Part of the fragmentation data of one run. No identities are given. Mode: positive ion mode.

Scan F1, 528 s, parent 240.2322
240.234; 100 | 206.164; 13 | 223.206; 11 | 200.208; 9

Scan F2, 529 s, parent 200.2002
200.199; 100 | 140.084; 9

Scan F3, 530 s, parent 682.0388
597.944; 100 | 639.981; 20 | 679.469; 19 | 599.952; 18 | 680.478; 16 | 161.134; 15 | 307.265; 13 | 679.537; 13 | 429.091; 13 | 561.365; 12 | 99.080; 12 | 678.404; 11 | 448.902; 11 | 682.037; 11 | 217.143; 10 | 176.165; 10 | 231.160; 9 | 309.320; 9 | 260.912; 9 | 268.971; 9 | 371.245; 9 | 642.000; 9

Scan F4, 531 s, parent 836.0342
808.002; 100 | 836.037; 78 | 291.208; 18 | 695.989; 17 | 675.982; 15 | 675.953; 15 | 833.545; 14 | 538.390; 14 | 254.986; 13 | 345.240; 13 | 457.294; 13 | 833.602; 12 | 228.918; 12 | 233.183; 12 | 407.298; 12 | 117.091; 12 | 427.323; 11 | 524.964; 11 | 462.318; 11 | 363.077; 11 | 677.990; 10 | 167.068; 10

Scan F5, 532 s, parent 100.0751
100.078; 100 | 100.114; 36 | 99.092; 6 | 99.516; 5

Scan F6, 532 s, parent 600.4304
173.154; 100 | 115.111; 63 | 117.091; 41 | 231.195; 33 | 175.133; 26 | 233.175; 22 | 243.175; 14 | 349.257; 11 | 214.156; 11 | 289.235; 10 | 174.156; 10 | 291.218; 10 | 347.281; 9 | 101.096; 8 | 429.281; 8 | 81.031; 7 | 116.114; 7 | 311.220; 6 | 99.080; 6 | 176.136; 6 | 427.299; 6 | 387.270; 5

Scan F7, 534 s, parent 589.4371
117.091; 100 | 175.133; 85 | 173.154; 71 | 115.113; 61 | 233.175; 42 | 291.216; 18 | 231.197; 13 | 349.260; 12 | 234.176; 9 | 176.135; 9 | 116.116; 8 | 101.096; 7 | 115.078; 7 | 174.158; 7 | 231.158; 5 | 118.094; 5 | 157.125; 5 | 251.188; 4 | 465.343; 4 | 367.273; 4

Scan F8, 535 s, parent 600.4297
173.154; 100 | 115.112; 47 | 117.091; 35 | 231.196; 25 | 233.174; 21 | 175.132; 20 | 214.155; 15 | 174.156; 13 | 185.138; 11 | 347.281; 10 | 243.179; 9 | 101.093; 8 | 289.238; 7 | 291.213; 7 | 487.326; 6 | 429.284; 6 | 369.262; 6 | 124.087; 6 | 81.032; 5 | 349.254; 5 | 307.248; 5 | 232.194; 4

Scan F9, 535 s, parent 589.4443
117.091; 100 | 175.132; 97 | 173.154; 85 | 115.111; 62 | 233.175; 60 | 291.221; 19 | 174.157; 16 | 231.195; 15 | 349.256; 14 | 292.214; 14 | 234.177; 12 | 101.098; 11 | 159.138; 11 | 176.137; 9 | 118.092; 9 | 407.297; 8 | 367.269; 7 | 231.164; 5 | 115.074; 5 | 99.083; 5 | 173.114; 5 | 157.122; 5

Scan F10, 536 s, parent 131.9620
121.966; 100 | 131.962; 18

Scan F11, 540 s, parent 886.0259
843.986; 100 | 283.268; 37 | 565.398; 29 | 178.137; 28 | 227.201; 26 | 844.991; 24 | 569.986; 23 | 319.218; 23 | 83.049; 22 | 251.181; 21 | 519.420; 19 | 539.924; 19 | 675.964; 19 | 206.134; 19 | 712.990; 19 | 349.259; 18 | 337.223; 18 | 883.733; 17 | 635.971; 17 | 115.073; 16 | 559.944; 16 | 261.187; 16

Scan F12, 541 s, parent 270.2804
270.282; 100 | 129.091; 17 | 223.125; 16 | 205.187; 11 | 230.093; 10 | 135.077; 10 | 251.160; 8 | 235.943; 4

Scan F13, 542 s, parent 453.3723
453.376; 100 | 95.085; 37 | 179.188; 36 | 261.189; 35 | 258.249; 31 | 229.191; 28 | 184.166; 26 | 187.113; 26 | 260.184; 26 | 109.103; 25 | 107.080; 25 | 197.140; 25 | 210.150; 25 | 205.122; 24 | 254.249; 24 | 270.177; 24 | 257.227; 23 | 244.227; 22 | 393.345; 22 | 124.092; 21 | 251.181; 21 | 123.081; 21

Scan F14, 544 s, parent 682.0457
597.951; 100 | 599.947; 40 | 117.092; 39 | 119.084; 24 | 639.984; 23 | 281.128; 17 | 640.991; 16 | 242.891; 16 | 641.990; 15 | 447.913; 14 | 483.338; 14 | 263.898; 14 | 209.079; 13 | 349.268; 13 | 355.921; 13 | 216.954; 13 | 124.087; 12 | 385.968; 12 | 465.937; 12 | 509.248; 11 | 280.232; 11 | 353.916; 11

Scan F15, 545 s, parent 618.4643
173.153; 100 | 117.091; 99 | 175.133; 98 | 115.112; 87 | 233.174; 52 | 291.217; 26 | 231.196; 16 | 115.075; 15 | 174.157; 11 | 349.257; 11 | 101.096; 9 | 176.135; 9 | 234.179; 8 | 118.095; 7 | 407.303; 7 | 99.081; 5 | 116.114; 4 | 292.218; 4 | 309.229; 4

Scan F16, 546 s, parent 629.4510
173.154; 100 | 115.111; 59 | 233.173; 48 | 117.092; 44 | 175.133; 30 | 231.194; 25 | 291.216; 16 | 174.157; 15 | 116.114; 14 | 115.077; 13 | 429.285; 10 | 214.156; 9 | 185.134; 9 | 101.096; 9 | 243.174; 7 | 349.260; 7 | 249.202; 7 | 485.347; 6 | 177.146; 6 | 81.032; 6 | 193.141; 5 | 255.161; 5

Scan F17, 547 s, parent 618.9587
175.133; 100 | 173.153; 98 | 117.092; 93 | 115.112; 90 | 233.175; 60 | 115.075; 21 | 349.259; 18 | 291.215; 17 | 231.196; 13 | 174.157; 13 | 118.097; 9 | 159.140; 9 | 176.133; 8 | 251.187; 8 | 116.114; 7 | 367.268; 7 | 101.096; 6 | 465.337; 5 | 292.222; 5 | 407.303; 5 | 173.118; 4 | 99.081; 4

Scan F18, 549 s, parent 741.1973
299.061; 100 | 503.109; 96 | 429.092; 80 | 175.132; 41 | 504.108; 37 | 117.093; 35 | 416.043; 30 | 300.062; 23 | 301.064; 19 | 267.006; 16 | 283.258; 16 | 355.068; 16 | 360.030; 16 | 295.099; 16 | 369.118; 16 | 87.043; 15 | 359.020; 15 | 285.004; 15 | 173.116; 15 | 505.103; 14 | 167.054; 14 | 233.170; 14

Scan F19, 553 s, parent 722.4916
663.452; 100 | 664.458; 48 | 439.202; 46 | 495.264; 38 | 551.327; 36 | 607.390; 32 | 383.144; 21 | 327.080; 21 | 608.392; 16 | 552.337; 15 | 440.201; 13 | 496.262; 12 | 665.460; 11 | 328.079; 7 | 609.397; 5 | 117.088; 4 | 441.203; 4

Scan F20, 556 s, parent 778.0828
693.995; 100 | 778.090; 52 | 736.035; 31 | 695.000; 21 | 561.965; 12 | 521.962; 9 | 233.186; 8 | 541.962; 7 | 297.932; 7 | 737.054; 7 | 317.932; 7 | 175.995; 7 | 117.089; 6 | 449.954; 6 | 357.950; 6 | 663.458; 5 | 348.986; 5 | 383.135; 5 | 429.942; 4 | 255.169; 4 | 166.120; 4 | 228.913; 4

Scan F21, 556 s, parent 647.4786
173.154; 100 | 117.091; 82 | 175.132; 58 | 115.111; 52 | 233.175; 51 | 291.219; 13 | 231.198; 13 | 115.077; 12 | 101.097; 9 | 349.257; 9 | 176.134; 8 | 174.158; 8 | 408.306; 7 | 234.178; 7 | 118.094; 6 | 465.348; 5 | 292.221; 5 | 407.297; 5 | 173.123; 5 | 309.228; 4

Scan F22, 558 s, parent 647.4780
173.154; 100 | 117.091; 84 | 175.133; 70 | 115.110; 64 | 233.175; 49 | 291.216; 25 | 231.197; 20 | 176.138; 14 | 115.074; 11 | 174.154; 10 | 249.212; 10 | 349.254; 9 | 231.162; 8 | 425.316; 8 | 101.095; 7 | 157.119; 7 | 116.113; 7 | 102.101; 7 | 407.298; 6 | 234.186; 6 | 234.955; 5 | 99.082; 5

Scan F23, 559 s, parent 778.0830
693.995; 100 | 736.039; 37 | 778.084; 36 | 449.955; 16 | 695.000; 13 | 561.962; 13 | 225.926; 8 | 233.171; 7 | 469.958; 7 | 541.961; 7 | 409.941; 7 | 429.943; 6 | 695.984; 5 | 317.951; 5 | 117.092; 5 | 355.955; 5 | 296.266; 4 | 357.957; 4 | 87.044; 4

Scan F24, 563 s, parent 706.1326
579.994; 100 | 173.155; 55 | 175.134; 31 | 233.175; 30 | 191.167; 29 | 111.121; 26 | 223.935; 23 | 241.949; 21 | 133.100; 20 | 112.128; 20 | 580.981; 20 | 425.157; 19 | 447.968; 19 | 283.249; 18 | 308.957; 18 | 353.951; 18 | 316.873; 18 | 115.080; 17 | 175.987; 17 | 160.964; 17 | 649.405; 17 | 161.129; 17

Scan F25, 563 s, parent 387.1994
387.196; 100 | 97.069; 25 | 327.069; 19 | 385.284; 19 | 271.163; 18 | 326.198; 17 | 308.136; 16 | 282.240; 16 | 188.943; 13 | 127.115; 13 | 195.091; 12 | 370.319; 11 | 311.184; 11 | 341.200; 10 | 283.157; 10 | 255.120; 9 | 177.120; 5

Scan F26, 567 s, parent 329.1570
329.157; 100 | 327.264; 28 | 239.165; 25 | 171.099; 19 | 295.192; 15 | 221.186; 14 | 327.181; 13 | 269.137; 11 | 305.150; 10 | 312.118; 10 | 96.079; 8 | 312.216; 7 | 97.062; 3

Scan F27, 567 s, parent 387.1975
387.201; 100 | 385.290; 56 | 385.256; 22 | 341.209; 22 | 100.076; 21 | 184.144; 20 | 385.348; 19 | 181.090; 18 | 218.195; 16 | 346.990; 15 | 371.063; 15 | 310.206; 15 | 228.183; 15 | 221.187; 14 | 296.974; 12 | 207.023; 11

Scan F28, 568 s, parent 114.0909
114.091; 100 | 90.950; 13

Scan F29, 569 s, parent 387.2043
387.199; 100 | 385.244; 28 | 267.126; 16 | 299.145; 14 | 87.079; 13 | 272.247; 12 | 312.225; 9 | 311.161; 5 | 371.227; 4 | 344.188; 4

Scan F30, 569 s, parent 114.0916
114.091; 100 | 114.173; 5

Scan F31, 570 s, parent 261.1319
261.128; 100 | 177.987; 19 | 202.876; 19 | 140.078; 13 | 242.202; 13 | 202.854; 13 | 220.920; 12 | 207.052; 6

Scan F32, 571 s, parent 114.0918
114.092; 100 | 96.895; 17

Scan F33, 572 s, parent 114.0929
114.094; 100 | 114.054; 9 | 113.971; 8

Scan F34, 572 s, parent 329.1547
329.155; 100 | 327.268; 31 | 291.185; 30 | 197.080; 30 | 239.229; 25 | 176.985; 20 | 285.892; 20 | 216.062; 19 | 292.202; 19 | 327.140; 19 | 327.355; 19 | 210.119; 19 | 195.100; 18 | 238.046; 17 | 310.315; 12 | 327.188; 11 | 286.359; 10 | 286.045; 7 | 269.093; 5 | 237.148; 4

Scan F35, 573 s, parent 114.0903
114.088; 100 | 114.059; 13 | 113.961; 4

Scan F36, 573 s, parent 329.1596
329.161; 100 | 270.282; 20 | 182.147; 20 | 263.235; 19 | 145.109; 15 | 193.191; 13 | 163.143; 13 | 197.080; 12 | 251.130; 11 | 327.242; 11 | 251.059; 11 | 183.071; 10 | 327.180; 9 | 254.215; 9 | 256.101; 9 | 264.887; 9 | 327.275; 9 | 327.408; 8 | 293.172; 8 | 219.249; 3

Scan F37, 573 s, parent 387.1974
385.279; 100 | 339.349; 79 | 211.097; 52 | 237.121; 51 | 208.098; 50 | 370.253; 48 | 377.975; 45 | 354.153; 43 | 317.270; 36 | 385.163; 32 | 341.197; 25 | 350.177; 21

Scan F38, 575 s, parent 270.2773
268.264; 100 | 222.908; 57 | 208.102; 32 | 209.153; 32 | 202.166; 28 | 233.221; 27 | 200.010; 24 | 252.158; 24 | 251.185; 22

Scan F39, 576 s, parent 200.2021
158.953; 100 | 97.061; 89 | 148.027; 79 | 176.962; 67

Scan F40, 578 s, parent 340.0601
340.062; 100 | 338.336; 51 | 338.161; 16 | 233.167; 15 | 209.080; 14 | 195.104; 14 | 229.049; 13 | 93.067; 13 | 120.085; 12 | 97.100; 12 | 197.046; 12 | 257.094; 12 | 321.250; 12 | 172.003; 11 | 266.170; 11 | 322.335; 10 | 292.265; 9 | 193.088; 7

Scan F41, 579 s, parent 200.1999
200.201; 100 | 176.009; 13

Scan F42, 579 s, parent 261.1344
261.135; 100 | 123.112; 23 | 178.091; 18 | 183.093; 12 | 201.206; 11

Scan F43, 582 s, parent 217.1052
217.104; 100 | 135.933; 19 | 153.982; 14 | 159.973; 12

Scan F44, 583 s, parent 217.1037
217.103; 100 | 196.935; 11 | 157.097; 10 | 176.013; 9 | 174.984; 8 | 98.986; 7

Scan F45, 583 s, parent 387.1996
385.259; 100 | 192.107; 94 | 385.299; 94 | 197.072; 86 | 381.202; 79 | 201.108; 78 | 109.097; 73 | 193.083; 70 | 355.927; 57 | 256.122; 56 | 255.127; 55 | 315.217; 55 | 341.066; 52 | 345.023; 52 | 307.259; 51 | 372.235; 38 | 385.158; 38 | 341.195; 36 | 342.190; 31 | 283.220; 30 | 275.209; 20

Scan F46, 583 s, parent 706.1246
173.155; 100 | 117.091; 59 | 233.173; 53 | 579.978; 48 | 115.111; 48 | 175.135; 31 | 231.195; 26 | 115.077; 26 | 174.159; 24 | 664.069; 22 | 291.220; 19 | 622.037; 17 | 338.109; 15 | 706.120; 15 | 159.145; 14 | 176.136; 13 | 98.058; 12 | 191.130; 12 | 295.938; 12 | 331.193; 12 | 407.292; 12 | 683.036; 12

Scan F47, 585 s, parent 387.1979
387.196; 100 | 385.256; 47 | 341.183; 23 | 385.172; 23 | 135.110; 22 | 170.116; 22 | 339.337; 19 | 281.241; 18 | 255.129; 17 | 326.019; 16 | 351.209; 16 | 245.157; 16 | 293.115; 15 | 326.172; 14 | 257.086; 14 | 244.005; 14 | 334.965; 12 | 307.271; 11 | 268.821; 10 | 338.898; 5 | 273.112; 4

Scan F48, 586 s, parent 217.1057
217.106; 100 | 133.967; 25 | 194.037; 14 | 107.081; 13 | 153.979; 10 | 215.214; 9 | 176.957; 8 | 192.964; 5 | 198.150; 3

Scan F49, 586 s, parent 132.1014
121.967; 100 | 132.100; 33

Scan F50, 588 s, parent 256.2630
256.265; 100 | 125.100; 31 | 169.078; 26 | 88.073; 25 | 191.146; 25 | 200.121; 24 | 114.090; 20 | 202.972; 19 | 231.993; 19 | 234.910; 18 | 144.107; 4

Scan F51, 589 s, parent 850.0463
807.998; 100 | 850.052; 35 | 809.000; 14 | 675.984; 8 | 543.965; 5 | 175.129; 5 | 563.972; 4 | 115.115; 4

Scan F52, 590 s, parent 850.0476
807.997; 100 | 850.044; 56 | 675.981; 11 | 809.002; 10 | 523.939; 9 | 339.946; 9 | 563.961; 6 | 173.156; 5 | 299.930; 5 | 291.220; 5 | 452.934; 5 | 465.333; 4 | 231.195; 4

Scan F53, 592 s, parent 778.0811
693.990; 100 | 736.054; 26 | 694.988; 21 | 778.080; 17 | 409.953; 7 | 561.972; 7 | 357.965; 5 | 317.943; 4 | 277.953; 4 | 265.018; 4

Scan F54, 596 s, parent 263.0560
204.019; 100 | 181.003; 92 | 206.013; 21 | 121.966; 19 | 144.983; 16 | 146.978; 16 | 183.003; 16 | 191.003; 12 | 162.992; 8 | 103.955; 8 | 230.126; 8 | 238.881; 7 | 164.991; 7 | 141.972; 7 | 145.981; 7 | 203.034; 7 | 189.092; 7 | 179.011; 7 | 203.126; 6 | 246.164; 6

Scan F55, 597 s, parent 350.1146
309.088; 100 | 268.062; 95 | 311.084; 29 | 270.058; 23 | 269.069; 16 | 310.091; 13 | 229.013; 11 | 186.996; 9 | 227.036; 6

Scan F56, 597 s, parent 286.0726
227.035; 100 | 204.018; 50 | 286.075; 46 | 206.015; 18 | 229.032; 16 | 181.006; 14 | 186.012; 13 | 284.072; 10 | 284.327; 8 | 214.016; 8 | 247.071; 8 | 228.035; 7 | 228.076; 7 | 247.040; 7 | 284.291; 7 | 241.246; 6 | 80.948; 6 | 193.006; 6 | 186.992; 5 | 225.045; 5 | 216.013; 5 | 213.027; 4

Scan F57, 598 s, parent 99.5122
99.514; 100 | 90.507; 30 | 88.006; 25

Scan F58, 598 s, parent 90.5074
87.006; 100 | 88.004; 87 | 84.942; 29

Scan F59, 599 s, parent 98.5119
98.512; 100 | 97.009; 21 | 87.007; 21 | 78.998; 9

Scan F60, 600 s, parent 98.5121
87.005; 100 | 96.010; 45

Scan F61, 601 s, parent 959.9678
959.967; 100 | 319.193; 7 | 958.007; 6 | 238.953; 5 | 844.008; 5 | 109.099; 4 | 698.768; 4 | 157.065; 4 | 585.995; 4 | 121.105; 4 | 374.751; 4 | 540.743; 4 | 264.870; 4 | 284.890; 4 | 382.804; 4 | 922.079; 4 | 353.047; 4 | 499.685; 4 | 634.386; 4 | 586.943; 3 | 173.130; 3 | 538.205; 3

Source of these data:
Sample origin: Homo sapiens
MS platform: maXis
Preparation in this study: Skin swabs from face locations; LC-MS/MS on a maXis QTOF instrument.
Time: day 14, 88 hours after use
Material: facial skin swab
Treatment: Colgate facial cleanser
Title: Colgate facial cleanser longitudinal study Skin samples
